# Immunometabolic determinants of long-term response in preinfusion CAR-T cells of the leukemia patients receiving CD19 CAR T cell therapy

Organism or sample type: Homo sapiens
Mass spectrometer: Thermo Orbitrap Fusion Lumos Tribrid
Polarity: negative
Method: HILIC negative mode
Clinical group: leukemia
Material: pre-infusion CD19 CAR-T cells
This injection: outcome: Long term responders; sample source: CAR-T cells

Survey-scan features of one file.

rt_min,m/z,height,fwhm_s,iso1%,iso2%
6.55,534.883,3.4e4,5,-,-
6.55,157.263,3.4e4,5,-,-
6.55,185.981,3.0e4,5,-,-
6.55,214.996,2.9e4,7,-,-
6.56,134.944,1.9e5,6,-,-
6.56,532.925,1.3e5,8,18,-
6.56,202.473,9.8e4,3,-,-
6.56,201.682,9.6e4,5,38,-
6.56,172.986,8.4e4,5,-,-
6.56,202.049,7.9e4,5,-,-
6.56,330.898,7.4e4,5,-,-
6.56,552.896,6.9e4,4,-,-
6.56,524.855,5.8e4,6,-,-
6.56,622.832,4.9e4,5,-,-
6.56,187.002,4.5e4,6,-,-
6.56,202.117,3.6e4,6,-,-
6.56,97.977,3.5e4,5,-,-
6.56,89.814,3.3e4,3,-,-
6.56,748.851,3.2e4,4,-,-
6.57,202.090,2.6e5,10,-,-
6.57,102.020,1.4e5,7,-,-
6.57,202.099,1.2e5,4,-,-
6.57,156.722,5.9e4,3,-,-
6.57,202.477,4.6e4,7,-,-
6.57,202.113,3.5e4,9,-,-
6.57,337.974,3.0e4,7,-,-
6.58,434.948,2.3e5,9,12,19
6.58,202.038,5.0e4,11,-,-
6.59,238.994,1.8e5,10,-,-
6.59,210.962,1.1e5,8,-,-
6.60,268.130,4.8e4,8,-,-
6.60,197.093,4.8e4,9,-,-
6.60,323.044,3.9e4,2,-,-
6.60,223.027,3.6e4,2,-,-
6.60,728.880,3.4e4,7,-,-
6.61,159.965,1.2e5,11,-,-
6.61,91.030,1.1e5,12,-,-
6.61,155.083,4.9e4,5,-,-
6.61,222.030,3.9e4,4,-,-
6.61,181.081,3.8e4,3,-,-
6.62,115.040,2.4e5,10,-,-
6.62,114.936,4.3e4,4,-,-
6.63,175.025,5.2e4,4,-,-
6.63,295.065,4.1e4,4,-,-
6.63,466.889,3.8e4,5,-,-
6.63,406.868,3.7e4,4,-,-
6.64,116.025,2.2e5,15,-,-
6.64,270.935,6.0e4,9,-,-
6.64,418.974,4.8e4,8,-,-
6.65,116.035,2.0e5,2,-,-
6.65,162.940,9.2e4,5,-,-
6.65,368.912,4.0e4,6,-,-
6.68,390.894,3.8e4,9,-,-
6.68,114.936,4.3e4,16,-,-
6.68,132.868,2.9e4,12,-,-
6.69,256.961,1.6e5,10,-,-
6.69,236.953,4.8e4,9,-,-
6.70,232.975,1.6e5,14,-,-
6.70,271.055,8.3e4,9,-,-
6.70,252.979,4.4e4,8,-,-
6.70,197.994,4.0e4,11,-,-
6.70,251.071,3.1e4,8,-,-
6.70,352.884,3.0e4,4,-,-
6.71,250.982,9.0e4,9,-,-
6.71,334.939,4.1e4,9,-,-
6.71,352.938,3.0e4,11,-,-
6.72,292.946,8.6e4,16,-,-
6.72,320.997,8.1e4,16,-,-
6.72,234.976,7.7e4,16,-,-
6.72,278.001,6.4e4,11,-,-
6.72,288.909,5.0e4,14,-,-
6.72,123.902,3.6e4,17,-,-
6.73,217.003,2.1e5,15,-,-
6.73,286.912,1.2e5,12,-,-
6.73,119.947,6.0e4,11,-,-
6.73,96.970,4.7e4,16,-,-
6.73,209.934,3.7e4,14,-,-
6.73,214.968,3.4e4,15,-,-
6.73,151.077,3.0e4,6,-,-
6.73,254.907,3.0e4,14,-,-
6.73,315.928,3.0e4,12,-,-
6.73,92.928,2.9e4,12,-,-
6.74,194.906,5.6e4,13,-,-
6.74,201.026,4.1e4,14,-,-
6.75,209.099,3.8e4,10,-,-
6.75,89.027,3.1e4,10,-,-
6.75,117.929,3.0e4,13,-,-
6.76,91.030,1.2e5,2,-,-
6.77,210.931,1.5e5,14,-,-
6.77,374.920,4.0e4,13,-,-
6.77,233.979,3.0e4,16,-,-
6.77,87.009,2.8e5,11,-,-
6.77,116.929,2.5e5,16,-,-
6.77,98.025,1.9e5,15,-,-
6.77,100.004,1.8e5,13,-,-
6.77,235.954,1.7e5,14,-,-
6.77,110.025,7.1e4,111,-,-
6.78,254.961,2.0e5,15,-,-
6.78,116.973,1.6e5,10,-,-
6.78,173.004,4.0e4,16,-,-
